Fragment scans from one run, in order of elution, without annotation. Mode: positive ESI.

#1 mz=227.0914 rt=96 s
strong (>30%): 73.029 140.047 155.070 181.049
medium (5-30%): 123.044 167.070 182.053 209.081
weak (<5%): 55.019

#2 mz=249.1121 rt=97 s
strong (>30%): 131.086 159.080 187.075 189.091 204.078 249.112
medium (5-30%): 63.900 129.070 143.086 144.057 145.065 157.065 160.084 161.096 169.076 171.080 188.925 199.075 203.070 216.078 221.117 231.101

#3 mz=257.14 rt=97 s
strong (>30%): 133.065 137.060
medium (5-30%): 57.034 105.070 134.956 150.951 163.075 165.091 178.946
weak (<5%): 138.063 152.967

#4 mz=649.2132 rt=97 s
strong (>30%): 137.060 147.044 179.070
medium (5-30%): 85.029 119.049 123.044 139.039 151.039 151.075 163.039 165.055 167.070 193.049 299.091

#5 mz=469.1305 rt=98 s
strong (>30%): 317.084 469.131
medium (5-30%): 123.044 137.060 175.037 185.042 229.068 318.088 337.090
weak (<5%): 147.044

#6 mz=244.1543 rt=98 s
strong (>30%): 85.065 113.060 114.092
medium (5-30%): 132.102

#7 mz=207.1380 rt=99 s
strong (>30%): 95.086 123.081 149.096
medium (5-30%): 63.959 67.055 85.065 93.070 105.070 107.086 119.086 121.101 123.117 133.101 137.096 147.080 147.117 161.059 161.132 165.128 184.969 189.127 207.138

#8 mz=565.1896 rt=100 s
strong (>30%): 185.042 203.052 206.055
medium (5-30%): 83.011 95.011 113.021 181.050 201.037 207.061 355.116 565.198
weak (<5%): 84.019 112.013 126.029 202.061 381.115

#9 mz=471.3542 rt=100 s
strong (>30%): 114.092 209.165 227.175 228.159 245.186 341.242 358.270 453.343 471.354
medium (5-30%): 96.081 113.107 132.102 226.191 234.086 322.249 340.259 342.246 359.271 454.331

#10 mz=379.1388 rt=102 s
strong (>30%): 179.070 181.049 207.065
medium (5-30%): 121.065 167.070 181.084 241.086 273.111 301.106
weak (<5%): 153.055 208.069 213.091 269.081

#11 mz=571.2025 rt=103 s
strong (>30%): 153.018
medium (5-30%): 127.039 133.064 137.060 151.039 165.091 171.029 181.049

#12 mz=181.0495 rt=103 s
strong (>30%): 181.049
medium (5-30%): 65.039 85.029 97.065 110.037 125.060 142.026 153.055 171.065
weak (<5%): 61.011 67.055 69.034 79.055 82.042 84.960 93.034 95.050 108.021 111.045 138.031 157.011 174.985

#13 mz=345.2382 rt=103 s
strong (>30%): 114.092 228.159
medium (5-30%): 96.081 132.102 137.060 156.138 190.086 227.175 245.186 327.228
weak (<5%): 181.050

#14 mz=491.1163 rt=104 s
strong (>30%): 205.047
medium (5-30%): 77.054 80.901 151.039 179.971 181.050 239.128 317.084 458.722

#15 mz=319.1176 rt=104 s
strong (>30%): 149.060 151.039 177.055
medium (5-30%): 63.895 137.060 153.055 181.065 213.091 241.086 273.112
weak (<5%): 152.042 178.058 209.059

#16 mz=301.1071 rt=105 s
strong (>30%): 149.060 177.055
medium (5-30%): 137.060 151.039 178.058 181.065 213.091 241.086
weak (<5%): 209.060 273.112 301.106

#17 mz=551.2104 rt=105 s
strong (>30%): 205.047 250.081 293.099 307.115
medium (5-30%): 189.052 249.073 263.089 551.210
weak (<5%): 206.050 294.102

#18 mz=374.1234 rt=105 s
strong (>30%): 177.055 205.049
medium (5-30%): 123.044 163.039 189.054 206.053 217.049 222.076 311.090
weak (<5%): 175.039 201.054

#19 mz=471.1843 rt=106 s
strong (>30%): 205.047 234.086 471.183
medium (5-30%): 113.021 185.042 201.037 203.052 235.092 259.079 277.104 309.129 383.131 411.124
weak (<5%): 95.011 112.013 137.060 177.053 440.165

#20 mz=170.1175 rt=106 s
strong (>30%): 55.055 79.055 83.086 97.102 107.086 124.112 125.096 135.080
medium (5-30%): 57.071 67.055 69.034 81.070 86.060 89.071 93.070 100.076 100.112 109.101 142.123 152.107 153.091 170.117

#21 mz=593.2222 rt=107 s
strong (>30%): 203.052 204.076 232.071 233.079 383.145 593.222
medium (5-30%): 95.011 113.021 137.060 163.076 185.041 189.052 192.003 201.037 205.047 205.083 354.055 386.078 413.157 431.169
weak (<5%): 112.013 395.129

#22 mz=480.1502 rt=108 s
strong (>30%): 151.039 168.065
medium (5-30%): 105.034 122.060 123.044 133.028 137.060 153.018 169.069

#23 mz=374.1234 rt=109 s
strong (>30%): 177.055 205.049
medium (5-30%): 65.096 114.092 123.044 163.039 175.039 189.055 201.055 206.053 217.050 222.075 225.886 311.091

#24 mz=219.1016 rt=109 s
strong (>30%): 131.086 159.080 174.067 175.075 189.091 201.091 219.101
medium (5-30%): 129.070 134.956 141.070 150.951 157.010 157.065 158.073 159.007 169.065 170.072 186.068 190.094 191.106 192.962
weak (<5%): 161.096

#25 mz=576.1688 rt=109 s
strong (>30%): 576.169
medium (5-30%): 194.081 234.074 383.096 558.364
weak (<5%): 110.108 137.060 151.040 167.070 203.031 216.064 230.995 246.925 258.932 289.232 303.156 303.880 309.876 327.983 396.126 515.141 560.136

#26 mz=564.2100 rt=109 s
strong (>30%): 113.021 185.042 201.037 203.052 204.075 564.213
medium (5-30%): 83.011 84.019 95.011 96.019 112.013 126.029 157.047 186.046 202.043 202.060 205.080 353.137 365.121 366.125 381.117 401.157

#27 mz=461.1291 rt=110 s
strong (>30%): 71.050 85.029 153.018
medium (5-30%): 57.034 89.060 129.055
weak (<5%): 69.034

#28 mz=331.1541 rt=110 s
strong (>30%): 137.060 151.075 163.075 189.091 227.106 255.102
medium (5-30%): 91.055 107.050 119.049 129.070 149.060 157.064 161.060 195.081 221.061 221.096 223.075 225.091 253.086 253.122 267.101 285.112

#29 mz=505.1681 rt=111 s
strong (>30%): 342.107 343.114
medium (5-30%): 311.089 324.081 327.084 344.118 505.167
weak (<5%): 89.060 191.032

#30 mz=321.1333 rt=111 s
strong (>30%): 127.039 155.034
medium (5-30%): 107.049 109.029 111.044 121.065 122.073 139.039 151.039 163.075
weak (<5%): 156.037

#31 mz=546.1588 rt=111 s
strong (>30%): 546.158
medium (5-30%): 194.081 353.084
weak (<5%): 151.039 173.021 181.049 195.084 204.042 216.064 234.074 354.089 396.127 530.128 531.132

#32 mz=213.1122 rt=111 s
strong (>30%): 107.049 151.039 167.070
medium (5-30%): 83.086 111.081 135.080 152.042 157.086 163.075 168.074 195.103 213.112
weak (<5%): 55.055 88.076 175.096 180.078

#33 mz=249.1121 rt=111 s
strong (>30%): 131.086 159.080 187.075 189.091 204.078 249.112
medium (5-30%): 129.070 141.070 143.085 145.065 157.065 160.084 161.096 169.076 170.072 171.080 173.060 188.079 199.075 216.078 221.117 231.101

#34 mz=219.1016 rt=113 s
strong (>30%): 159.081 174.068 189.091 201.091 219.102
medium (5-30%): 129.070 131.086 141.070 157.065 158.073 169.065 170.072 175.075 186.068 190.094 191.107
weak (<5%): 202.094

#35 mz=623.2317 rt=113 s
strong (>30%): 203.053 234.086
medium (5-30%): 63.917 113.021 185.042 193.086 201.037 211.096 219.063 232.071 233.078 235.093 413.157 623.232
weak (<5%): 443.166

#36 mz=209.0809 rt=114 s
strong (>30%): 93.034 106.042 121.065 149.060 178.062
medium (5-30%): 55.019 75.045 85.029 91.055 93.070 95.050 97.065 103.055 125.060 153.091 166.062 167.071 177.055 181.086 194.058 203.938 209.081

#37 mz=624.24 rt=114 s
strong (>30%): 203.053 234.086
medium (5-30%): 113.021 185.042 193.086 201.037 211.097 219.063 232.071 233.078 235.091 413.158 414.161
weak (<5%): 95.011 192.003 624.234

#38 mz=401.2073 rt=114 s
strong (>30%): 110.097 146.060 188.071 214.144
medium (5-30%): 114.092 130.065 144.081 168.102 215.147 226.144 270.134 272.149 297.160 355.201 401.207
weak (<5%): 182.117 189.074 234.127

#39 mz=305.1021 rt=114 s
strong (>30%): 137.060 139.039
medium (5-30%): 147.044 193.086 221.081

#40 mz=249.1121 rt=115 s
strong (>30%): 131.086 159.080 187.075 204.078 249.112
medium (5-30%): 129.070 143.086 145.065 157.065 160.085 161.096 170.073 171.080 173.060 175.075 188.081 188.924 189.091 199.075 216.078 221.116 231.101

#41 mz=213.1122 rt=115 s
strong (>30%): 107.049 167.070
medium (5-30%): 135.081 163.075 168.074 180.075 195.102

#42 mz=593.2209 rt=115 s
strong (>30%): 203.052 234.086
medium (5-30%): 95.011 112.013 113.021 185.042 201.037 211.097 219.063 235.093 383.147 593.220
weak (<5%): 381.115 413.157

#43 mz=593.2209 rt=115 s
strong (>30%): 203.052 234.086 235.091
medium (5-30%): 95.011 113.021 185.042 193.086 201.037 204.056 211.096 219.063 383.147 384.150 593.221
weak (<5%): 112.013 137.060 202.060 236.097

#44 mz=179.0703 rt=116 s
strong (>30%): 123.044 151.075 179.070
medium (5-30%): 61.011 79.022 91.055 95.050 105.070 119.049 123.080 134.956 147.044 150.951 151.039 152.967 157.011 161.071 174.984
weak (<5%): 95.086 110.037 137.060 161.059

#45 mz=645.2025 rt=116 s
strong (>30%): 85.029 153.018 169.050 184.073
medium (5-30%): 69.034 71.050 74.097 97.029 127.039 129.055 153.055 171.029 185.081 197.081 221.081
weak (<5%): 65.902

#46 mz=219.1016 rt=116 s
strong (>30%): 174.068 189.091 201.091 219.102
medium (5-30%): 129.070 131.086 141.070 157.065 158.073 159.080 169.065 170.072 175.075 186.068 190.095 191.070 191.107
weak (<5%): 159.007 202.094

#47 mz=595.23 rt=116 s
strong (>30%): 203.052 234.086 235.090
medium (5-30%): 95.011 112.013 113.021 137.059 185.042 186.046 193.086 201.037 204.056 205.057 211.096 219.063 220.066 236.094 287.055 383.150 384.149 595.226
weak (<5%): 202.060

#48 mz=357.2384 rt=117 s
strong (>30%): 114.092
medium (5-30%): 85.065 96.081 113.060 132.102 190.123 208.133 227.175 228.159 245.186

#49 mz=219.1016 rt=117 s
strong (>30%): 131.086 159.080 174.067 189.091 201.091 219.101
medium (5-30%): 129.070 132.089 141.070 157.065 158.072 160.084 169.065 170.071 175.073 177.091 186.067 190.094 191.108 202.094
weak (<5%): 142.073 187.072

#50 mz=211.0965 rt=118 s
strong (>30%): 179.070
medium (5-30%): 105.070 123.044 133.065 137.060 151.039 151.075 165.091 167.070 180.074 193.086 211.097
weak (<5%): 150.068

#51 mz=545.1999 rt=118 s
strong (>30%): 545.197
medium (5-30%): 63.885 153.018 353.157
weak (<5%): 54.011 121.903 181.050 189.091 197.078 219.103 530.175

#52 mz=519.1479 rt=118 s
strong (>30%): 519.147
medium (5-30%): 137.060 175.036 176.044 177.053 205.047 220.034 357.132 365.083
weak (<5%): 167.034 426.114

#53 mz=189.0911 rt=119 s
strong (>30%): 174.068 189.091
medium (5-30%): 129.070 157.065 158.073
weak (<5%): 79.022 105.070 119.086 128.062 131.086 133.101 144.947 161.059 161.096 175.071

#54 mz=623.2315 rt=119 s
strong (>30%): 234.086
medium (5-30%): 63.954 95.011 112.014 113.021 185.042 189.052 201.037 203.053 219.063 232.070 233.078 235.093 395.134 411.125 413.157 623.232

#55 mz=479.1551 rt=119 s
strong (>30%): 181.050
medium (5-30%): 137.060 182.053

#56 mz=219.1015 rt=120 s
strong (>30%): 159.080 174.067 189.091 201.091 219.102
medium (5-30%): 129.070 131.086 141.070 157.065 158.073 169.065 170.072 175.075 186.068 190.095 191.106

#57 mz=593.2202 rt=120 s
strong (>30%): 234.086
medium (5-30%): 95.011 112.013 113.021 139.039 185.042 201.037 203.052 219.063 235.091 381.115 383.147 593.220
weak (<5%): 96.019 151.039

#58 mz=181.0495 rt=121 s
strong (>30%): 181.050
medium (5-30%): 65.039 85.029 93.034 97.065 110.037 125.060 153.055 171.065
weak (<5%): 67.055 69.034 79.055 82.042 84.960 95.050 108.021 111.044 137.060 138.031 142.026 157.011 166.026

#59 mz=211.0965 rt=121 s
strong (>30%): 179.070
medium (5-30%): 105.070 123.044 133.065 151.075 165.091 180.074 193.086
weak (<5%): 150.068 211.096

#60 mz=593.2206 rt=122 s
strong (>30%): 234.086
medium (5-30%): 95.011 112.013 113.021 185.042 201.037 203.053 219.063 235.093 383.146 593.221
weak (<5%): 137.060 157.047 211.096

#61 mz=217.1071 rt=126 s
strong (>30%): 111.044 155.070 173.081
medium (5-30%): 55.055 83.050 87.045 89.060 101.060 127.076 129.055 156.074 157.011 217.107
weak (<5%): 85.065 89.024

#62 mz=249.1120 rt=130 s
strong (>30%): 131.086 159.080 187.075 204.078 249.112
medium (5-30%): 129.070 133.065 143.085 144.057 145.065 157.065 161.096 170.072 171.080 173.059 175.075 189.091 199.075 205.085 216.078 221.117 231.101

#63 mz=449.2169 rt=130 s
strong (>30%): 177.091 193.086
medium (5-30%): 161.060 167.070 178.094 195.102 267.122 287.055
weak (<5%): 151.075

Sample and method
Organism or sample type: Euphorbiaceae
Mass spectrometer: Q-Exactive Plus
Preparation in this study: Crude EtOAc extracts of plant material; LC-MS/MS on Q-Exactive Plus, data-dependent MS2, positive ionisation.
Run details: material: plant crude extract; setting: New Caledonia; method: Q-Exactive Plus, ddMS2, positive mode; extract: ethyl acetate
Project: New Caledonian Euphorbiaceae part2
Repository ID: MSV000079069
